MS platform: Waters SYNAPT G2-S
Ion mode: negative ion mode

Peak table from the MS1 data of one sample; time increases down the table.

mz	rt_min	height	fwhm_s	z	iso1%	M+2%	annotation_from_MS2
145.062	0.70	4.6e3	24	-	-	-
149.045	0.76	5.7e4	22	-	-	-
300.039	0.76	7.2e3	12	-	-	-
101.024	0.76	3.6e3	12	-	-	-
191.020	0.85	1.2e6	24	1	5	1	Citric acid, C6H8O7 [M-H]-
111.009	0.85	6.6e5	17	1	4	-
167.021	0.85	9.6e4	13	-	-	-	C5H4N4O3 [M-H]-
173.009	0.85	7.0e4	13	1	7	-
129.019	0.85	6.1e4	17	1	6	1
254.981	0.85	1.6e4	17	-	-	-
261.026	0.85	1.2e4	17	-	-	-
147.030	0.85	9.8e3	17	-	-	-
130.999	0.85	7.9e3	20	-	-	-
175.025	0.85	5.7e3	17	-	-	-
125.024	0.85	5.6e3	13	-	-	-
268.996	0.85	5.5e3	13	-	-	-
113.024	0.85	4.3e3	17	-	-	-
141.020	0.85	2.6e3	17	-	-	-
142.051	0.85	2.4e3	20	-	-	-
216.909	0.91	3.4e4	17	-	-	-
194.927	0.91	8.9e3	17	-	-	-
286.970	0.91	5.9e3	12	-	-	-
336.858	0.91	5.2e3	17	-	-	-
194.960	0.91	4.1e3	12	-	-	-
218.906	0.91	2.6e3	17	-	-	-
243.063	0.91	2.3e3	17	-	-	-
310.969	0.99	2.0e4	20	-	-	-
227.997	1.04	5.7e4	32	1	9	4	C8H6NO5S-
405.028	1.04	3.2e4	17	-	-	-
332.951	1.04	9.1e3	17	1	9	-
435.958	1.04	7.4e3	17	-	-	-
442.005	1.04	3.9e3	17	-	-	-
148.041	1.04	3.7e3	20	-	-	-
421.000	1.04	3.6e3	20	-	-	-
347.946	1.04	3.3e3	17	-	-	-
220.976	1.04	2.9e3	20	-	-	-
348.925	1.04	2.9e3	17	-	-	-
218.997	1.10	1.6e4	15	1	9	-	C7H7O6S-
128.035	1.10	4.7e3	20	-	-	-
167.035	1.10	2.6e3	12	-	-	-
222.992	1.18	1.0e5	13	-	-	-
189.040	1.18	1.6e4	13	-	-	-
204.981	1.18	1.3e4	20	1	14	4
302.051	1.18	1.1e4	25	1	14	-
285.062	1.18	9.4e3	13	-	-	-
240.051	1.18	8.4e3	17	-	-	-
342.044	1.18	6.5e3	17	-	-	-
365.135	1.18	4.4e3	17	1	17	-
180.066	1.18	3.5e3	17	-	-	-
359.098	1.18	2.5e3	25	-	-	-
369.007	1.18	2.3e3	17	-	-	-
260.023	1.24	1.0e5	17	1	9	-	C9H10NO6S-
168.030	1.24	4.4e4	21	1	8	1
212.020	1.24	2.6e4	21	1	10	32
332.986	1.24	2.5e4	17	-	-	-
282.005	1.24	2.2e4	17	1	10	-
274.949	1.24	4.9e3	25	-	-	-
190.966	1.24	4.9e3	17	-	-	-
297.979	1.24	3.9e3	12	-	-	-
279.072	1.24	3.4e3	17	-	-	-
425.047	1.24	3.3e3	21	1	22	-
379.971	1.24	3.2e3	17	-	-	-
418.109	1.24	2.9e3	12	-	-	-
296.931	1.24	2.8e3	17	-	-	-
245.114	1.24	2.4e3	21	-	-	-
543.035	1.24	2.3e3	12	-	-	-
301.056	1.24	2.2e3	21	-	-	-
176.981	1.32	3.5e4	21	1	6	-
192.981	1.32	2.2e4	17	-	-	-
234.002	1.32	1.7e4	25	1	8	-
154.999	1.32	1.3e4	21	-	-	-
354.968	1.32	1.1e4	17	-	-	-
263.023	1.32	8.3e3	17	-	-	-
192.954	1.32	7.1e3	21	-	-	-
147.030	1.32	6.3e3	17	-	-	-
343.066	1.32	5.1e3	25	1	19	-
411.989	1.32	4.9e3	21	-	-	-
190.012	1.32	4.2e3	25	-	-	-
124.041	1.32	3.7e3	25	-	-	-
132.991	1.32	3.0e3	21	-	-	-
217.976	1.32	2.8e3	20	-	-	-
331.969	1.32	2.8e3	28	-	-	-
382.100	1.32	2.6e3	50	1	15	-
249.976	1.32	2.6e3	21	-	-	-
376.028	1.32	2.6e3	17	-	-	-
469.010	1.32	2.5e3	21	1	19	-
433.971	1.32	2.4e3	17	1	15	-
188.986	1.38	1.8e4	17	-	-	-
205.035	1.38	7.8e3	17	-	-	-
328.044	1.38	4.2e3	12	-	-	-
289.056	1.38	2.3e3	20	-	-	-
258.044	1.38	2.3e3	12	-	-	-
324.072	1.46	3.6e4	15	1	14	-
198.041	1.46	2.7e4	20	1	9	-
188.002	1.46	1.9e4	12	-	-	-	C6H6NO4S-
232.028	1.46	8.4e3	15	-	-	-	C8H10NO5S-
161.045	1.46	8.0e3	15	-	-	-
243.992	1.46	3.7e3	23	-	-	-
280.028	1.46	2.9e3	15	-	-	-
182.046	1.52	2.5e4	12	-	-	-
197.046	1.52	2.1e4	16	-	-	-
180.053	1.52	1.4e4	12	-	-	-
142.051	1.52	7.3e3	12	-	-	-
144.067	1.52	4.5e3	16	-	-	-
138.032	1.52	3.4e3	20	-	-	-
319.067	1.57	6.5e4	15	1	13	-
138.056	1.57	1.6e4	12	-	-	-
215.104	1.57	1.6e4	15	-	-	-
230.049	1.57	8.6e3	15	-	-	-
341.048	1.57	5.8e3	15	-	-	-
163.062	1.57	3.7e3	12	-	-	-
173.093	1.57	3.0e3	25	-	-	-
177.023	1.65	4.3e4	32	-	-	-
383.118	1.65	4.2e4	17	1	14	3
159.066	1.65	1.2e4	17	-	-	-
317.051	1.65	1.1e4	20	-	-	-
219.077	1.65	4.3e3	25	-	-	-
164.072	1.65	4.0e3	24	-	-	-
276.054	1.65	3.0e3	20	1	24	-
385.039	1.65	2.4e3	15	-	-	-
218.997	1.71	7.9e4	21	1	7	5	C7H7O6S-
233.012	1.71	5.4e4	34	-	-	-	C8H9O6S-
141.019	1.71	1.7e4	17	-	-	-
181.037	1.71	1.6e4	13	-	-	-
191.056	1.71	1.0e4	17	-	-	-
205.035	1.71	6.8e3	17	-	-	-
379.160	1.71	6.4e3	12	-	-	-
289.056	1.71	6.3e3	29	-	-	-
125.024	1.71	5.4e3	17	-	-	-
162.023	1.71	4.3e3	41	-	-	-
139.040	1.71	4.1e3	17	-	-	-
307.047	1.71	2.8e3	21	-	-	-
111.009	1.79	1.8e4	17	-	-	-
291.018	1.79	1.0e4	13	-	-	-
340.067	1.79	8.1e3	25	-	-	-
253.082	1.79	7.4e3	25	-	-	-
315.071	1.79	6.0e3	20	-	-	-
263.023	1.79	4.8e3	17	-	-	-
165.042	1.79	4.4e3	24	-	-	-
287.077	1.79	3.5e3	32	-	-	-
143.071	1.79	2.4e3	29	-	-	-
359.054	1.79	2.4e3	32	-	-	-
275.999	1.79	2.2e3	29	-	-	-
227.997	1.85	1.2e5	20	1	8	4	C8H6NO5S-
278.070	1.85	7.4e4	12	-	-	-	C10H16NO6S-
168.030	1.85	3.9e4	12	-	-	-
309.118	1.85	1.7e4	17	-	-	-
245.114	1.85	1.3e4	17	-	-	-
329.086	1.85	9.8e3	12	-	-	-
234.002	1.85	9.6e3	21	-	-	-
220.976	1.85	9.4e3	17	-	-	-
124.041	1.85	7.6e3	17	-	-	-
128.035	1.85	6.8e3	17	-	-	-
301.056	1.85	6.3e3	17	-	-	-
387.093	1.85	2.7e3	29	-	-	-
445.097	1.85	2.2e3	21	-	-	-
206.997	1.93	2.7e5	12	-	-	-
303.072	1.93	2.2e5	12	-	-	-
365.018	1.93	7.4e4	20	-	-	-	C12H13O11S-
274.003	1.93	4.8e4	25	-	-	-	C9H8NO7S-
357.082	1.93	3.0e4	16	1	16	-
232.976	1.93	2.7e4	16	-	-	-
216.981	1.93	2.7e4	17	-	-	-
279.098	1.93	2.1e4	16	1	15	-
377.145	1.93	1.4e4	21	-	-	-
148.041	1.93	1.4e4	16	-	-	-
393.103	1.93	1.3e4	12	-	-	-
249.007	1.93	1.0e4	21	-	-	-
153.020	1.93	8.6e3	16	-	-	-
277.039	1.93	7.0e3	25	-	-	-
145.062	1.93	4.3e3	16	-	-	-
393.138	1.93	3.0e3	24	-	-	-
131.036	1.93	3.0e3	32	-	-	-
435.186	1.93	2.6e3	34	-	-	-
354.082	1.93	2.5e3	29	-	-	-
264.091	1.93	2.2e3	29	-	-	-
370.078	1.99	3.4e5	12	-	-	-	C15H16NO10-
324.073	1.99	3.3e5	12	-	-	-	C14H14NO8-
242.013	1.99	2.7e5	12	-	-	-	C9H8NO5S-
246.992	1.99	1.6e5	17	1	8	4	C8H7O7S-
343.067	1.99	4.8e4	21	-	-	-
167.035	1.99	2.6e4	21	-	-	-
175.025	1.99	2.3e4	33	-	-	-
125.025	1.99	2.0e4	12	-	-	-
113.025	1.99	2.0e4	21	1	6	-
363.165	1.99	1.7e4	29	1	18	-
193.035	1.99	1.5e4	17	-	-	-
162.056	1.99	1.3e4	21	-	-	-
100.004	1.99	1.3e4	25	-	-	-
417.176	1.99	9.3e3	24	-	-	-
356.099	1.99	7.9e3	24	-	-	-
147.067	1.99	6.8e3	25	-	-	-
153.056	1.99	5.6e3	21	-	-	-
258.008	1.99	5.4e3	24	-	-	-
234.016	1.99	4.6e3	37	-	-	-
389.109	1.99	3.8e3	34	-	-	-
147.032	1.99	3.6e3	12	-	-	-
365.050	1.99	3.3e3	21	-	-	-
235.008	1.99	2.8e3	37	-	-	-
401.108	1.99	2.8e3	41	-	-	-
415.088	1.99	2.4e3	12	-	-	-
375.130	2.05	3.3e5	16	1	15	-	C16H23O10-
194.046	2.05	2.4e5	12	-	-	-
361.150	2.05	1.8e5	16	1	15	-
204.981	2.05	1.1e5	12	-	-	-
150.056	2.05	7.9e4	12	-	-	-
230.997	2.05	4.1e4	12	-	-	-
224.057	2.05	2.7e4	21	-	-	-
230.013	2.05	2.0e4	24	-	-	-
137.025	2.05	1.9e4	16	-	-	-
258.992	2.05	1.6e4	21	-	-	-
151.040	2.05	1.4e4	16	-	-	-
267.098	2.05	1.2e4	21	-	-	-
227.104	2.05	1.2e4	12	-	-	-
285.145	2.05	1.2e4	21	-	-	-
399.093	2.05	1.1e4	21	-	-	-
385.114	2.05	5.5e3	21	-	-	-
292.086	2.05	5.1e3	16	-	-	-
258.044	2.05	3.9e3	25	-	-	-
288.054	2.05	3.4e3	41	-	-	-
429.104	2.05	3.3e3	21	-	-	-
373.078	2.05	3.2e3	21	-	-	-
188.987	2.13	4.0e6	17	1	6	4	C6H5O5S-
109.030	2.13	6.3e5	17	-	-	-
121.030	2.13	3.9e4	25	-	-	-
305.033	2.13	2.9e4	17	-	-	-
223.061	2.13	2.8e4	17	-	-	-
181.051	2.13	1.8e4	17	-	-	-
144.046	2.13	9.7e3	17	-	-	-
211.061	2.13	9.6e3	21	-	-	-
137.061	2.13	7.6e3	17	-	-	-
108.022	2.13	7.4e3	17	-	-	-
334.132	2.13	5.6e3	13	-	-	-
261.008	2.19	3.2e5	13	-	-	-
193.051	2.19	4.6e4	21	-	-	-
289.039	2.19	3.2e4	25	-	-	-
341.087	2.19	1.5e4	17	-	-	-
179.035	2.19	7.4e3	22	-	-	-
304.086	2.19	7.1e3	17	-	-	-
399.129	2.19	6.5e3	12	-	-	-
293.123	2.19	6.3e3	25	-	-	-
401.145	2.19	6.1e3	24	-	-	-
333.119	2.19	5.5e3	17	-	-	-
215.093	2.19	5.5e3	12	-	-	-
415.124	2.19	4.4e3	29	-	-	-
303.144	2.19	4.2e3	22	-	-	-
135.045	2.19	4.0e3	21	-	-	-
213.077	2.19	3.4e3	37	-	-	-
163.040	2.19	2.8e3	21	-	-	-
157.051	2.19	2.3e3	21	-	-	-
339.072	2.19	2.2e3	42	-	-	-
203.002	2.27	5.4e5	17	-	-	-	C7H7O5S-
245.013	2.27	1.3e5	22	-	-	-
369.082	2.27	4.6e4	17	-	-	-
371.098	2.27	3.8e4	17	1	19	-
123.045	2.27	2.8e4	20	-	-	-
405.212	2.27	2.7e4	20	1	19	-
415.160	2.27	1.6e4	21	1	24	-
153.020	2.27	7.6e3	24	-	-	-
259.119	2.27	4.2e3	34	-	-	-
419.155	2.27	2.9e3	54	-	-	-
212.004	2.33	6.9e6	17	-	-	-
275.023	2.33	8.0e4	17	-	-	-
218.997	2.33	2.6e4	13	-	-	-
332.117	2.33	3.4e3	20	-	-	-
178.051	2.41	4.1e6	16	-	-	-	C9H8NO3-
263.103	2.41	1.1e6	12	-	-	-
145.062	2.41	2.7e5	12	-	-	-
127.051	2.41	2.4e4	12	-	-	-
383.043	2.41	2.4e4	20	-	-	-
399.165	2.41	1.7e4	20	-	-	-
295.129	2.41	1.6e4	25	-	-	-
322.093	2.41	1.0e4	29	-	-	-
160.040	2.41	1.0e4	20	-	-	-
128.035	2.41	6.9e3	34	-	-	-
355.102	2.41	4.2e3	20	-	-	-
306.102	2.41	3.4e3	24	-	-	-
305.105	2.41	2.9e3	20	-	-	-
241.119	2.47	9.9e4	17	1	11	-
367.102	2.47	8.0e4	25	-	-	-
373.113	2.47	6.3e4	20	1	16	-
230.996	2.47	3.7e4	16	-	-	-
357.118	2.47	2.5e4	25	1	17	-
401.180	2.47	2.0e4	25	1	19	-
335.134	2.47	1.5e4	20	-	-	-
395.095	2.47	1.2e4	12	-	-	-
403.160	2.47	1.1e4	32	1	21	-
197.082	2.47	6.1e3	20	-	-	-
361.113	2.47	5.7e3	29	-	-	-
443.191	2.47	5.1e3	25	1	24	-
195.066	2.47	4.2e3	29	-	-	-
443.159	2.47	4.2e3	25	-	-	-
393.080	2.47	4.1e3	32	1	32	-
153.092	2.47	2.3e3	29	-	-	-
403.196	2.53	2.1e4	20	1	22	-
347.170	2.53	6.2e3	37	-	-	-
181.087	2.53	4.2e3	24	-	-	-
197.129	2.53	3.4e3	16	-	-	-
471.186	2.53	2.9e3	24	-	-	-
193.035	2.61	3.8e4	17	-	-	-
299.077	2.61	2.2e4	29	-	-	-
455.154	2.61	1.2e4	17	-	-	-
215.092	2.61	1.2e4	17	-	-	-
468.186	2.61	8.9e3	16	-	-	-
368.080	2.61	8.2e3	29	-	-	-
620.234	2.61	4.9e3	17	-	-	-
445.206	2.61	4.2e3	49	-	-	-
335.152	2.61	3.3e3	29	-	-	-
131.035	2.61	3.0e3	20	-	-	-
285.134	2.61	2.6e3	17	-	-	-
179.071	2.61	2.4e3	20	-	-	-
201.113	2.67	7.4e4	17	-	-	-	C10H17O4-
347.134	2.67	2.3e4	17	-	-	-
343.139	2.67	2.2e4	17	-	-	-
359.133	2.67	2.0e4	29	1	20	-
341.123	2.67	1.5e4	20	-	-	-
199.097	2.67	6.5e3	32	-	-	-
164.072	2.67	6.2e3	25	-	-	-
405.175	2.67	5.6e3	25	-	-	-
183.102	2.67	3.6e3	25	-	-	-
463.216	2.67	2.9e3	13	-	-	-
225.113	2.67	2.6e3	17	-	-	-
429.175	2.67	2.5e3	29	-	-	-
261.134	2.67	2.4e3	25	-	-	-
465.196	2.67	2.4e3	42	-	-	-
203.002	2.75	7.8e5	17	-	-	-	C7H7O5S-
345.154	2.75	1.2e5	12	1	14	-
123.045	2.75	7.7e4	17	-	-	-
373.114	2.75	5.3e4	17	-	-	-
350.087	2.75	4.1e4	20	-	-	-
419.190	2.75	1.9e4	12	-	-	-
151.040	2.75	1.3e4	29	-	-	-
157.087	2.75	1.2e4	24	-	-	-
415.033	2.75	9.3e3	13	-	-	-
447.222	2.75	8.1e3	29	-	-	-
349.149	2.75	7.3e3	17	-	-	-
421.170	2.75	5.4e3	25	-	-	-
333.119	2.75	3.8e3	17	-	-	-
308.117	2.75	3.5e3	29	-	-	-
187.008	2.89	6.3e6	15	-	-	-	C7H7O4S-
107.050	2.89	5.8e5	20	-	-	-
192.066	2.89	4.9e4	15	-	-	-
173.082	2.89	3.9e3	29	-	-	-
637.191	2.89	3.0e3	12	-	-	-
397.148	2.95	5.3e3	20	-	-	-
373.113	3.01	2.6e4	12	-	-	-
359.134	3.01	1.7e4	28	1	20	-
419.134	3.01	5.3e3	25	-	-	-
557.058	3.01	3.5e3	15	-	-	-
389.180	3.01	3.2e3	25	-	-	-
325.092	3.01	2.9e3	37	-	-	-
375.128	3.09	6.4e4	17	1	15	-
403.196	3.09	3.4e4	17	1	20	-
401.142	3.09	2.8e4	17	-	-	-
397.110	3.09	1.5e4	13	-	-	-
447.222	3.09	1.4e4	17	1	22	-
429.211	3.09	1.2e4	40	-	-	-
145.062	3.09	1.1e4	17	-	-	-
221.079	3.09	3.1e3	13	-	-	-
287.151	3.09	3.1e3	13	-	-	-
445.206	3.09	2.9e3	24	1	24	-
233.012	3.09	2.9e3	29	-	-	-
241.108	3.09	2.6e3	32	-	-	-
159.103	3.09	2.3e3	25	-	-	-
215.092	3.09	2.3e3	20	-	-	-
185.082	3.15	7.8e4	17	-	-	-
401.180	3.15	5.5e4	17	1	21	-
427.196	3.15	3.6e4	17	1	22	-
459.149	3.15	2.0e4	24	-	-	-
431.227	3.15	1.9e4	17	-	-	-
343.139	3.15	8.3e3	20	1	23	-
445.170	3.15	7.8e3	25	1	23	-
165.056	3.15	4.9e3	13	-	-	-
469.168	3.15	3.7e3	25	-	-	-
263.103	3.15	3.2e3	32	1	14	-
495.184	3.15	2.8e3	17	1	45	-
443.155	3.15	2.5e3	24	-	-	-
223.097	3.15	2.3e3	28	-	-	-
372.111	3.23	4.1e4	17	-	-	-
212.002	3.23	1.5e4	20	1	13	-	C8H6NO4S-
178.051	3.23	1.5e4	32	-	-	-
239.090	3.23	9.4e3	20	-	-	-
219.123	3.23	8.8e3	17	-	-	-
243.124	3.23	5.7e3	24	-	-	-
357.118	3.23	4.5e3	21	-	-	-
349.149	3.23	4.4e3	17	-	-	-
206.082	3.23	4.4e3	17	-	-	-
134.061	3.23	3.1e3	32	-	-	-
381.117	3.23	3.0e3	20	-	-	-
443.191	3.23	2.9e3	28	-	-	-
265.105	3.23	2.7e3	28	-	-	-
321.154	3.29	1.6e4	13	-	-	-
256.119	3.29	7.7e3	20	-	-	-
267.134	3.29	7.5e3	20	-	-	-
425.181	3.29	5.6e3	17	1	27	-
211.061	3.29	3.5e3	12	-	-	-
347.170	3.29	3.3e3	17	-	-	-
341.123	3.29	3.3e3	37	-	-	-
192.067	3.29	2.6e3	20	-	-	-
201.113	3.29	2.6e3	17	-	-	-
